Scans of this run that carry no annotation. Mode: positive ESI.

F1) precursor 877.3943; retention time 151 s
| m/z | rel. int. |
|---|---|
| 380.1815 | 100 |
| 328.1138 | 86 |
| 707.2880 | 78 |
| 199.1076 | 40 |
| 283.1286 | 18 |
| 495.2082 | 17 |
| 526.2142 | 15 |
| 508.2041 | 15 |
| 213.0869 | 14 |
| 362.1709 | 13 |

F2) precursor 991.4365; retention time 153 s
| m/z | rel. int. |
|---|---|
| 707.2881 | 100 |
| 380.1813 | 79 |
| 328.1137 | 77 |
| 285.1555 | 44 |
| 199.1075 | 27 |
| 526.2139 | 22 |
| 172.0715 | 22 |
| 495.2088 | 17 |
| 689.2771 | 15 |
| 708.2917 | 15 |

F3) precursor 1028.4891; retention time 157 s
| m/z | rel. int. |
|---|---|
| 1028.4880 | 100 |
| 768.3517 | 40 |
| 129.1021 | 37 |
| 186.1235 | 35 |
| 897.3936 | 30 |
| 750.3407 | 27 |
| 325.1502 | 22 |
| 575.3030 | 21 |
| 244.0926 | 21 |
| 454.1927 | 20 |

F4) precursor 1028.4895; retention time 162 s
| m/z | rel. int. |
|---|---|
| 1028.4883 | 100 |
| 768.3516 | 43 |
| 129.1021 | 38 |
| 186.1235 | 31 |
| 897.3940 | 28 |
| 244.0928 | 23 |
| 575.3031 | 23 |
| 187.0713 | 22 |
| 750.3408 | 21 |
| 454.1929 | 21 |

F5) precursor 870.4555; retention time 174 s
| m/z | rel. int. |
|---|---|
| 284.1238 | 100 |
| 397.2079 | 98 |
| 657.3448 | 73 |
| 496.2762 | 52 |
| 369.2129 | 40 |
| 468.2813 | 21 |
| 610.3200 | 15 |
| 658.3474 | 14 |
| 155.0812 | 11 |
| 398.2109 | 9 |

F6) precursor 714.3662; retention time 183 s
| m/z | rel. int. |
|---|---|
| 197.1283 | 100 |
| 314.2071 | 98 |
| 169.1335 | 51 |
| 288.0824 | 42 |
| 373.1716 | 13 |
| 315.2107 | 10 |
| 217.1546 | 8 |
| 369.1764 | 7 |
| 173.0556 | 7 |
| 385.1353 | 7 |

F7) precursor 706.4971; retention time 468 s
| m/z | rel. int. |
|---|---|
| 565.4820 | 100 |
| 566.4852 | 22 |
| 565.5197 | 16 |
| 325.2734 | 9 |
| 251.2367 | 6 |
| 315.2523 | 5 |
| 109.1012 | 5 |
| 121.1012 | 4 |
| 123.0804 | 4 |
| 551.5035 | 4 |

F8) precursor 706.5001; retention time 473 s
| m/z | rel. int. |
|---|---|
| 565.4821 | 100 |
| 566.4855 | 18 |
| 565.5194 | 11 |
| 325.2737 | 8 |
| 251.2371 | 5 |
| 551.5029 | 5 |
| 315.2529 | 4 |
| 566.5237 | 4 |
| 121.1010 | 4 |
| 109.1011 | 4 |

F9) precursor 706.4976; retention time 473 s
| m/z | rel. int. |
|---|---|
| 565.4821 | 100 |
| 566.4855 | 22 |
| 565.5192 | 11 |
| 325.2736 | 9 |
| 251.2370 | 5 |
| 109.1011 | 5 |
| 315.2533 | 4 |
| 551.5028 | 4 |
| 135.1167 | 3 |
| 233.2265 | 3 |

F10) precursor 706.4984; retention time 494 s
| m/z | rel. int. |
|---|---|
| 565.4820 | 100 |
| 566.4856 | 21 |
| 325.2736 | 11 |
| 565.5182 | 9 |
| 251.2369 | 6 |
| 315.2527 | 5 |
| 564.5071 | 4 |
| 109.1012 | 4 |
| 233.2263 | 4 |
| 121.1011 | 3 |

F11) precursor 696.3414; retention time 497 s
| m/z | rel. int. |
|---|---|
| 581.2427 | 100 |
| 637.3051 | 30 |
| 525.1797 | 30 |
| 582.2459 | 18 |
| 554.4858 | 10 |
| 638.3085 | 7 |
| 526.1832 | 4 |
| 555.4889 | 3 |
| 393.0859 | 3 |
| 469.1176 | 2 |

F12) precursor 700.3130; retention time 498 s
| m/z | rel. int. |
|---|---|
| 659.2869 | 100 |
| 660.2901 | 24 |
| 700.3134 | 19 |

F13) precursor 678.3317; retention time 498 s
| m/z | rel. int. |
|---|---|
| 581.2424 | 100 |
| 525.1797 | 38 |
| 582.2458 | 21 |
| 637.3050 | 20 |
| 537.4871 | 10 |
| 526.1830 | 6 |
| 638.3082 | 5 |
| 393.0858 | 5 |
| 469.1172 | 4 |
| 337.0234 | 3 |

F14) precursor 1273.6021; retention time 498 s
| m/z | rel. int. |
|---|---|
| 581.2427 | 100 |
| 637.3052 | 34 |
| 525.1796 | 32 |
| 582.2441 | 9 |
| 469.1160 | 4 |
| 393.0859 | 3 |
| 987.0321 | 2 |
| 123.0802 | 2 |
| 486.1263 | 2 |
| 638.3133 | 2 |

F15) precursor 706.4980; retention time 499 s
| m/z | rel. int. |
|---|---|
| 565.4818 | 100 |
| 566.4855 | 26 |
| 565.5184 | 12 |
| 325.2737 | 9 |
| 564.5074 | 9 |
| 251.2369 | 6 |
| 109.1012 | 4 |
| 123.1168 | 4 |
| 135.1166 | 4 |
| 121.1013 | 3 |

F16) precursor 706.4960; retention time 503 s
| m/z | rel. int. |
|---|---|
| 565.4814 | 100 |
| 566.4853 | 18 |
| 565.5183 | 15 |
| 564.5069 | 13 |
| 325.2736 | 10 |
| 251.2368 | 6 |
| 109.1013 | 5 |
| 315.2527 | 5 |
| 551.5027 | 4 |
| 121.1012 | 4 |

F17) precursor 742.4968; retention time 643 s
| m/z | rel. int. |
|---|---|
| 699.4566 | 100 |
| 601.4789 | 65 |
| 164.0082 | 23 |
| 700.4600 | 22 |
| 742.4983 | 21 |
| 579.4977 | 17 |
| 345.2761 | 13 |
| 331.2606 | 13 |
| 120.9660 | 13 |
| 602.4832 | 13 |

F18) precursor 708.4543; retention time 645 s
| m/z | rel. int. |
|---|---|
| 708.4548 | 100 |
| 567.4975 | 50 |
| 568.5015 | 11 |
| 167.9796 | 11 |
| 466.2305 | 8 |
| 401.2061 | 8 |
| 566.4845 | 5 |
| 185.9901 | 5 |
| 327.2895 | 4 |
| 665.4120 | 4 |

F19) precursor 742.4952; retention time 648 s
| m/z | rel. int. |
|---|---|
| 699.4559 | 100 |
| 601.4783 | 63 |
| 164.0082 | 28 |
| 700.4600 | 24 |
| 120.9660 | 20 |
| 742.4982 | 16 |
| 579.4974 | 16 |
| 602.4819 | 14 |
| 345.2762 | 13 |
| 331.2606 | 13 |

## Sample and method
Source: Streptomyces sp.
Mass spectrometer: Q Exactive
Run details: time: 14 days; extract: methanol; method: C18 reversed phase, positive mode DDA, Q Exactive; medium: ISP-2 agar; material: culture extract
Project: 100 actinobacteria strains in ISP-2 media
Keywords: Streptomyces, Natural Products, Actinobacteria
